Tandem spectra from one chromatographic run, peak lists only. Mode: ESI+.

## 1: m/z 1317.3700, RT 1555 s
m/z 1299.9700 I 100
m/z 1298.9269 I 67
m/z 1256.9011 I 42
m/z 1183.7931 I 24
m/z 1232.7108 I 19
m/z 1257.8157 I 17
m/z 795.9249 I 13
m/z 910.8002 I 9
m/z 690.6127 I 8
m/z 1081.4008 I 7
m/z 1259.3995 I 6
m/z 1276.0234 I 5
m/z 1260.0459 I 4
m/z 1007.7501 I 4

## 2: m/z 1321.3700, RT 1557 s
m/z 1303.0294 I 100
m/z 1303.8367 I 72
m/z 1092.8798 I 30
m/z 1265.7831 I 29
m/z 1040.4512 I 25
m/z 654.5341 I 19
m/z 1273.0338 I 18
m/z 1283.0233 I 16
m/z 1237.0250 I 15
m/z 1089.8522 I 14
m/z 1267.7045 I 14
m/z 1261.1172 I 13
m/z 1067.4911 I 11
m/z 562.8620 I 10
m/z 696.7150 I 8
m/z 1285.8939 I 7
m/z 504.0700 I 6
m/z 1277.2423 I 6
m/z 1270.4667 I 5

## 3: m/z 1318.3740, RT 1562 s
m/z 1301.4182 I 100
m/z 1302.2357 I 55
m/z 1261.6727 I 52
m/z 1283.3647 I 45
m/z 1273.1320 I 42
m/z 1002.7105 I 40
m/z 1304.0228 I 37
m/z 1295.9451 I 35
m/z 1302.9956 I 27
m/z 1260.0266 I 26
m/z 933.8651 I 25
m/z 1244.9161 I 24
m/z 1183.1984 I 24
m/z 311.3095 I 23
m/z 925.9614 I 23
m/z 924.0737 I 22
m/z 783.0329 I 18
m/z 1315.7555 I 18
m/z 744.6755 I 17
m/z 1203.8639 I 16
m/z 1175.9696 I 16
m/z 1025.1904 I 16
m/z 1037.9639 I 12
m/z 1235.1583 I 12
m/z 1187.1244 I 11
m/z 1300.1996 I 11
m/z 1265.1847 I 11
m/z 1017.6511 I 9

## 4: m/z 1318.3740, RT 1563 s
m/z 874.7189 I 100
m/z 899.3899 I 66
m/z 1282.0922 I 65
m/z 1033.8080 I 56
m/z 1274.1106 I 53
m/z 924.7203 I 50
m/z 923.8617 I 49
m/z 1259.2629 I 33
m/z 1261.0223 I 31
m/z 1280.1021 I 31
m/z 1279.1051 I 29
m/z 1186.0118 I 28
m/z 1039.5605 I 25
m/z 1283.3801 I 23
m/z 1114.8922 I 22
m/z 1261.7115 I 20
m/z 1299.5526 I 17
m/z 1233.2274 I 17
m/z 1267.9709 I 14

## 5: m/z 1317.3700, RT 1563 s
m/z 1298.8102 I 100
m/z 1299.8789 I 72
m/z 1282.0378 I 39
m/z 1227.8054 I 39
m/z 1256.8148 I 34
m/z 1249.9480 I 33
m/z 1286.7699 I 29
m/z 384.9477 I 25
m/z 1055.7773 I 24
m/z 1257.5729 I 22
m/z 1232.1897 I 22
m/z 1263.8663 I 18
m/z 1259.1268 I 14
m/z 948.5952 I 14
m/z 1225.6199 I 13
m/z 619.2494 I 13
m/z 915.5203 I 11
m/z 1184.5052 I 9
m/z 1271.7051 I 9
m/z 1091.6744 I 9
m/z 1214.0203 I 8
m/z 1280.8340 I 7
m/z 1268.6599 I 7
m/z 904.9511 I 6
m/z 1258.3230 I 6
m/z 1047.3815 I 6
m/z 891.6864 I 5

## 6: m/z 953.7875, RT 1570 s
m/z 846.5590 I 100
m/z 906.5127 I 99
m/z 876.6679 I 79
m/z 893.5859 I 66
m/z 935.6580 I 54
m/z 868.5990 I 53
m/z 597.4250 I 47
m/z 917.6147 I 46
m/z 599.4158 I 46
m/z 875.9830 I 44
m/z 837.6476 I 42
m/z 895.7570 I 39
m/z 669.4487 I 31
m/z 915.6695 I 31
m/z 622.2416 I 31
m/z 894.4120 I 31
m/z 934.9127 I 29
m/z 673.3743 I 28
m/z 672.5847 I 22
m/z 621.3487 I 21
m/z 907.5090 I 20
m/z 916.7523 I 19
m/z 912.5350 I 19
m/z 671.5021 I 19
m/z 911.5898 I 19
m/z 620.5930 I 18
m/z 600.3764 I 17
m/z 810.5239 I 17

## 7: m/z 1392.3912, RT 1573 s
m/z 1324.3441 I 100
m/z 1373.8938 I 36
m/z 1112.2113 I 36
m/z 1372.3223 I 28
m/z 1374.9518 I 23
m/z 1261.0470 I 14
m/z 1384.0807 I 11

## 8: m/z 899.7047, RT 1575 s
m/z 899.6995 I 100
m/z 619.4633 I 53
m/z 621.4385 I 37
m/z 620.4476 I 6
m/z 622.4258 I 4
m/z 597.4275 I 4
m/z 599.4850 I 3

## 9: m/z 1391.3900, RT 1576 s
m/z 1372.5857 I 100
m/z 1373.9747 I 67
m/z 1362.4711 I 51
m/z 1255.4982 I 47
m/z 1344.6428 I 47
m/z 1331.1456 I 42
m/z 1353.1829 I 39
m/z 432.4415 I 30
m/z 1295.9744 I 17
m/z 1346.7257 I 16
m/z 1325.9475 I 15
m/z 1301.7787 I 14

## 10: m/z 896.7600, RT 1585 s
m/z 879.6140 I 100
m/z 574.4180 I 44
m/z 575.3958 I 41
m/z 599.4062 I 17
m/z 573.4247 I 17
m/z 878.7742 I 14
m/z 598.4000 I 13
m/z 601.4373 I 13
m/z 600.4177 I 12
m/z 597.4000 I 10
m/z 861.6265 I 8
m/z 625.4210 I 8
m/z 624.4117 I 8
m/z 602.4351 I 7
m/z 603.4091 I 7
m/z 596.4024 I 5

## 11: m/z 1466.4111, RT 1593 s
m/z 1416.9847 I 100
m/z 1329.7474 I 82
m/z 1403.3680 I 59
m/z 1376.8667 I 55
m/z 1448.9474 I 36

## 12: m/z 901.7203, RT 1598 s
m/z 621.5034 I 100
m/z 622.4620 I 12
m/z 623.4865 I 8
m/z 619.5274 I 8
m/z 599.5186 I 8

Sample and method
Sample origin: Homo sapiens
Mass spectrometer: LTQ Velos ETD
Clinical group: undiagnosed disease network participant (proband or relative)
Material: blood plasma
Method: LC-MS/MS lipidomics, positive mode
Title: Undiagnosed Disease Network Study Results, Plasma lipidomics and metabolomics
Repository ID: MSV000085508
